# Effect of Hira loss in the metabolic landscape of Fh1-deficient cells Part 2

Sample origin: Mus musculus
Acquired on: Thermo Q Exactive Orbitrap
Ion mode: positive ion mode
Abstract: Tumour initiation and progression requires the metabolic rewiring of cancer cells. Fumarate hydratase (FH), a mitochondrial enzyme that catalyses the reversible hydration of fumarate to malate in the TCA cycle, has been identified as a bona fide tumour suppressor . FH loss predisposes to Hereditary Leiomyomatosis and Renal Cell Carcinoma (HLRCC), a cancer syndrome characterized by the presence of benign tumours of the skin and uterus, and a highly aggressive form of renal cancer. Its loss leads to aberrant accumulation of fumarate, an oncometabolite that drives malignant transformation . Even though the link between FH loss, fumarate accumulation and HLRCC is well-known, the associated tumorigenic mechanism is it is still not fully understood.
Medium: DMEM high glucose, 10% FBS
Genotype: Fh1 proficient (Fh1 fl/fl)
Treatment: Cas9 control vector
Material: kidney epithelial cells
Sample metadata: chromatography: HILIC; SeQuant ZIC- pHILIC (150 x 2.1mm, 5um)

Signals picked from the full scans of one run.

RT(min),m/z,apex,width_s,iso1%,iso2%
1.21,494.348,1.2e6,9,-,-
1.21,711.468,1.2e6,7,56,-
1.21,780.588,1.1e6,15,-,-
1.21,740.521,1.1e6,17,-,-
1.21,807.519,1.1e6,9,100,-
1.21,733.485,9.4e5,12,63,-
1.21,777.507,8.5e5,11,-,-
1.21,858.599,8.1e5,11,-,-
1.21,777.559,8.0e5,7,-,-
1.21,860.616,7.9e5,15,65,-
1.21,690.459,7.5e5,7,-,-
1.21,727.462,7.4e5,6,-,-
1.21,573.707,7.3e5,7,-,-
1.21,734.495,7.2e5,14,-,-
1.21,714.503,7.2e5,9,-,-
1.21,664.456,6.9e5,11,-,-
1.21,789.037,6.9e5,10,-,-
1.21,811.051,6.8e5,12,-,-
1.21,121.028,6.5e5,10,-,-
1.21,824.566,6.4e5,7,-,-
1.21,816.589,6.3e5,11,-,-
1.21,672.449,6.1e5,9,-,-
1.21,661.423,6.0e5,9,-,-
1.21,755.996,5.7e5,7,-,-
1.21,830.573,5.7e5,16,-,-
1.21,817.592,5.6e5,6,-,-
1.21,799.520,5.4e5,9,-,-
1.21,623.416,5.2e5,12,-,-
1.21,803.053,5.0e5,6,-,-
1.21,667.441,4.4e5,12,-,-
1.21,747.497,4.3e5,10,-,-
1.21,703.472,3.9e5,9,-,-
1.21,619.402,3.9e5,7,-,-
1.21,601.403,3.8e5,5,-,-
1.21,81.280,2.4e5,10,-,-
1.21,82.731,1.9e5,5,-,-
1.23,720.550,1.5e6,15,36,-
1.23,742.537,1.5e6,14,54,-
1.23,800.614,1.4e6,17,66,-
1.23,609.400,1.3e6,11,57,-
1.23,824.650,1.2e6,12,-,-
1.23,537.166,1.2e6,7,-,-
1.23,587.387,9.2e5,6,54,-
1.23,692.521,8.9e5,17,51,-
1.23,856.583,8.6e5,14,-,-
1.23,689.455,8.2e5,14,60,-
1.23,84.395,8.1e5,15,-,-
1.23,862.630,7.0e5,19,-,-
1.23,538.163,6.8e5,9,-,-
1.23,84.619,6.7e5,15,-,-
1.23,829.531,6.3e5,9,105,-
1.23,765.559,5.9e5,7,-,-
1.23,700.571,5.8e5,7,-,-
1.23,663.453,5.7e5,10,-,-
1.23,813.681,5.7e5,15,-,-
1.23,874.571,5.5e5,10,-,-
1.23,84.061,5.2e5,12,-,-
1.23,89.842,5.2e5,14,-,-
1.23,752.519,5.1e5,15,-,-
1.23,790.536,4.7e5,10,-,-
1.23,617.397,4.5e5,7,-,-
1.23,739.502,4.4e5,6,-,-
1.23,821.534,4.3e5,6,-,-
1.23,738.540,4.2e5,14,-,-
1.23,87.287,3.8e5,11,-,-
1.23,821.586,3.7e5,10,-,-
1.23,785.620,3.3e5,9,-,-
1.23,86.950,3.3e5,9,-,-
1.23,89.841,2.3e5,10,-,-
1.25,84.396,1.3e6,14,-,-
1.25,81.506,1.3e6,16,-,-
1.25,84.620,1.2e6,16,-,-
1.25,87.398,1.1e6,14,-,-
1.25,854.574,1.0e6,11,-,-
1.25,81.170,1.0e6,15,-,-
1.25,778.573,1.0e6,11,61,-
1.25,87.511,9.0e5,16,-,-
1.25,610.184,8.9e5,12,61,48
1.25,113.132,8.4e5,6,-,-
1.25,690.506,8.3e5,19,-,-
1.25,688.526,7.9e5,15,47,-
1.25,87.176,7.5e5,12,-,-
1.25,81.504,7.3e5,14,-,-
1.25,167.034,7.3e5,14,-,-
1.25,833.063,6.6e5,9,-,-
1.25,588.384,6.0e5,10,-,-
1.25,767.025,6.0e5,10,-,-
1.25,78.280,6.0e5,15,-,-
1.25,261.148,5.7e5,12,-,-
1.25,87.509,5.3e5,12,-,-
1.25,90.066,5.0e5,10,-,-
1.25,565.374,5.0e5,7,-,-
1.25,691.435,5.0e5,7,-,-
1.25,556.441,4.9e5,15,-,-
1.25,86.952,4.9e5,12,-,-
1.25,490.330,4.6e5,7,-,-
1.25,87.174,4.3e5,15,-,-
1.25,79.841,3.9e5,11,-,-
1.25,82.955,3.8e5,11,-,-
1.25,82.731,2.6e5,6,-,-
1.25,478.353,2.1e5,7,-,-
1.27,716.435,1.4e6,12,67,-
1.27,653.426,1.3e6,12,107,-
1.27,676.492,1.1e6,16,60,-
1.27,618.400,1.0e6,15,-,-
1.27,717.525,8.4e5,15,-,-
1.27,502.316,8.2e5,17,-,-
1.27,824.615,8.1e5,16,43,-
1.27,391.264,7.3e5,6,-,-
1.27,468.389,7.2e5,9,-,-
1.27,664.526,7.0e5,9,-,-
1.27,81.169,6.8e5,14,-,-
1.27,512.416,6.2e5,11,-,-
1.27,700.486,5.8e5,10,-,-
1.27,81.282,5.1e5,12,-,-
1.27,800.023,4.9e5,9,-,-
1.27,822.597,4.8e5,11,42,-
1.27,778.009,4.7e5,12,-,-
1.27,864.643,4.2e5,10,-,-
1.27,425.364,4.1e5,10,-,-
1.27,735.461,2.3e5,6,-,-
1.30,436.400,1.5e6,19,37,-
1.30,184.073,1.5e6,19,-,-
1.30,738.447,1.3e6,7,-,-
1.30,689.558,1.1e6,17,-,-
1.30,150.027,1.0e6,15,-,-
1.30,764.557,1.0e6,11,-,-
1.30,714.542,7.9e5,20,57,-
1.30,728.556,6.3e5,17,-,-
1.30,825.655,6.1e5,10,-,-
1.30,760.462,5.7e5,10,111,-
1.30,741.526,5.5e5,12,-,-
1.30,600.468,3.6e5,10,-,-
1.30,78.278,2.7e5,14,-,-
1.30,87.287,2.4e5,5,-,-
1.30,857.588,1.9e5,10,-,-
1.32,267.172,8.9e5,14,-,-
1.32,693.561,7.3e5,14,-,-
1.32,125.000,7.1e5,12,-,-
1.32,424.363,6.6e5,10,-,-
1.32,811.667,5.8e5,19,-,-
1.32,784.619,5.1e5,17,-,-
1.32,394.353,5.1e5,14,-,-
1.32,781.592,4.5e5,15,-,-
1.32,776.608,2.7e5,11,-,-
1.32,601.905,2.0e5,9,-,-
1.34,417.357,1.3e6,16,-,-
1.34,406.352,1.0e6,16,-,-
1.34,280.162,1.0e6,17,-,-
1.34,421.259,7.4e5,13,-,-
1.34,419.373,6.8e5,15,-,-
1.34,738.507,6.3e5,9,-,-
1.34,782.472,4.7e5,15,-,-
1.34,438.379,4.6e5,11,-,-
1.34,71.085,4.1e5,14,-,-
1.34,71.084,3.1e5,14,-,-
1.36,246.152,1.4e6,10,-,-
1.36,98.984,1.0e6,24,-,-
1.36,363.310,8.4e5,15,-,-
1.36,359.164,8.3e5,10,-,-
1.36,738.948,7.1e5,11,-,-
1.36,430.280,7.0e5,13,-,-
1.36,243.183,5.4e5,13,-,-
1.36,368.316,5.2e5,10,-,-
1.36,650.439,4.7e5,12,-,-
1.36,465.286,4.5e5,14,-,-
1.36,293.175,3.5e5,6,-,-
1.38,518.318,1.5e6,15,60,-
1.38,380.337,1.4e6,14,-,-
1.38,399.247,9.6e5,14,-,-
1.38,370.295,6.8e5,16,-,-
1.38,446.275,6.3e5,13,-,-
1.38,413.254,6.2e5,11,-,-
1.38,312.217,6.0e5,5,-,-
1.38,524.298,5.0e5,6,-,-
1.38,717.437,4.4e5,7,-,-
1.38,482.405,4.4e5,14,-,-
1.38,227.200,4.4e5,10,-,-
1.38,432.368,4.3e5,11,-,-
1.38,376.190,3.6e5,14,-,-
1.38,205.086,3.5e5,19,-,-
1.40,736.432,1.6e6,14,43,-
1.40,584.858,1.5e6,19,-,-
1.40,293.196,1.4e6,9,-,-
1.40,780.458,1.2e6,11,-,-
1.40,277.180,8.8e5,14,-,-
1.40,526.293,7.6e5,14,-,-
1.40,277.128,7.4e5,10,-,-
1.40,652.411,7.3e5,11,-,-
1.40,250.165,6.0e5,7,-,-
1.40,818.522,5.6e5,9,-,-
1.40,249.206,5.6e5,9,-,-
1.40,550.387,4.5e5,14,-,-
1.40,411.238,3.2e5,7,-,-
1.42,252.181,1.4e6,7,-,-
1.42,272.186,1.3e6,9,-,-
1.42,107.049,1.2e6,11,-,-
1.42,544.339,1.1e6,13,30,-
1.42,379.248,1.1e6,15,-,-
1.42,310.222,1.0e6,10,-,-
